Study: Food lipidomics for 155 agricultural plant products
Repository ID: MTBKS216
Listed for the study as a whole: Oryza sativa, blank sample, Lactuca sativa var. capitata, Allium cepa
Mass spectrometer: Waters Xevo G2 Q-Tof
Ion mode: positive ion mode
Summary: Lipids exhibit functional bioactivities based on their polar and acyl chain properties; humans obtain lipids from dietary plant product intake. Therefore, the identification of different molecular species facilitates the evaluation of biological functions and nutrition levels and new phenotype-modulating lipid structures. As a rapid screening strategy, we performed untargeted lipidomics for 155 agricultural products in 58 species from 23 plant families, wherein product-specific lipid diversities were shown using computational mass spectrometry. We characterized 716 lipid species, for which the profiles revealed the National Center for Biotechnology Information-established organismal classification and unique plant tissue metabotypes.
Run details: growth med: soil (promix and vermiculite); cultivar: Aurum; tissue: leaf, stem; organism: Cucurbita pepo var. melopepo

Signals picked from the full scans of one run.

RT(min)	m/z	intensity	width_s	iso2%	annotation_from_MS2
4.91	890.518	6.7e3	5	-
4.91	451.355	4.9e3	5	-
4.92	842.595	3.0e3	21	-
4.92	700.642	1.8e3	4	-
4.95	798.642	4.7e3	5	-
4.95	842.590	2.7e3	15	-
4.97	870.678	3.4e3	4	-
4.97	439.354	2.1e3	3	-
4.98	826.634	2.0e3	6	-
4.99	788.613	1.2e4	12	13	PC 36:1, C44H86NO8P [M+H]+
5.00	622.540	4.0e3	9	-
5.02	830.669	1.3e4	6	12
5.02	1016.725	4.8e3	6	-
5.04	663.451	3.4e4	6	11	Tris(2,4-di-tert-butylphenyl)phosphate, C42H63O4P [M+H]+
5.04	680.480	8.1e3	5	-
5.04	721.504	7.1e3	5	-
5.04	909.532	5.8e3	7	28
5.04	908.526	4.5e3	11	-
5.04	593.511	4.4e3	5	-
5.04	551.423	2.6e3	10	-
5.04	652.576	1.7e3	6	-
5.04	903.555	1.7e3	4	-
5.06	610.539	8.5e4	6	8	C37H72NO5+
5.06	337.274	5.7e3	6	-
5.06	615.494	4.3e3	6	-
5.06	772.578	2.4e3	7	-
5.06	651.562	1.8e3	8	-
5.06	631.471	1.7e3	6	-
5.08	313.274	6.1e3	7	-
5.11	575.503	7.8e3	10	9
5.13	565.565	1.4e4	4	9
5.13	636.558	7.7e3	5	-
5.13	423.360	3.5e3	4	-
5.13	569.432	1.6e3	16	-
5.14	885.553	4.8e4	5	20
5.16	654.603	1.2e4	5	-
5.16	1547.144	5.2e3	4	76
5.16	974.720	2.2e3	7	-
5.19	894.405	4.6e3	8	-
5.20	893.542	7.9e5	10	38
5.20	895.423	3.9e3	10	-
5.22	1341.311	2.5e3	5	-
5.22	894.696	1.8e3	11	-
5.22	893.318	1.8e3	7	-
5.23	892.535	9.2e4	8	-
5.23	893.868	3.2e3	5	-
5.25	570.442	6.0e3	13	-
5.25	937.530	4.7e3	7	-
5.25	891.527	3.8e3	7	-
5.28	844.686	9.0e4	7	15	C48H93NO10 [M+H]+
5.28	798.601	2.3e4	8	14	PE 40:3, C45H84NO8P [M+H]+
5.28	682.634	9.6e3	7	9
5.28	636.555	7.3e3	9	-
5.28	907.526	4.9e3	6	-
5.31	552.432	3.5e4	15	10
5.31	586.540	3.4e3	9	-
5.31	847.687	2.5e3	10	-
5.31	784.578	2.0e3	41	-
5.31	1018.749	2.0e3	6	-
5.31	788.616	1.9e3	9	-
5.35	852.671	3.5e4	8	-
5.35	756.551	5.3e3	41	-
5.35	786.605	2.0e3	15	-
5.38	612.556	1.1e4	5	-	C37H74NO5+
5.38	551.503	4.8e3	6	-
5.38	953.566	3.7e3	8	-
5.38	873.572	1.9e3	9	-
5.41	535.429	2.2e4	11	-
5.41	577.518	1.6e3	13	-
5.44	826.677	2.5e4	8	-	C48H91NO9 [M+H]+
5.44	749.622	1.7e4	8	13
5.44	808.666	6.3e3	8	11
5.44	669.619	5.0e3	8	-
5.44	785.666	4.4e3	8	-
5.44	545.508	4.3e3	9	-
5.44	758.564	3.0e3	33	-
5.47	840.656	8.3e3	12	-
5.47	841.671	4.3e3	9	-
5.47	870.622	4.1e3	27	-
5.47	688.494	1.9e3	16	-
5.50	852.670	5.2e4	8	-
5.50	812.614	1.6e4	8	-	PE 41:3, C46H86NO8P [M+H]+
5.50	1044.756	1.4e4	8	-
5.50	860.708	2.6e3	9	-
5.50	951.593	2.1e3	22	-
5.54	893.539	1.4e5	7	42
5.54	800.612	2.0e4	9	-	C45H87NO8P+
5.54	638.570	6.2e3	7	-
5.54	897.540	5.6e3	11	-
5.57	892.531	1.3e4	9	-
5.57	551.421	2.2e3	18	-
5.59	866.679	2.6e3	6	-
5.59	873.577	2.1e3	6	-
5.61	563.501	8.2e3	5	-
5.61	640.619	7.8e3	5	-
5.61	593.594	3.0e3	5	-
5.61	842.691	2.1e3	8	-
5.64	854.680	1.2e5	5	18	C53H92NO7+
5.64	1072.762	7.5e3	8	-
5.64	1577.169	2.8e3	4	-
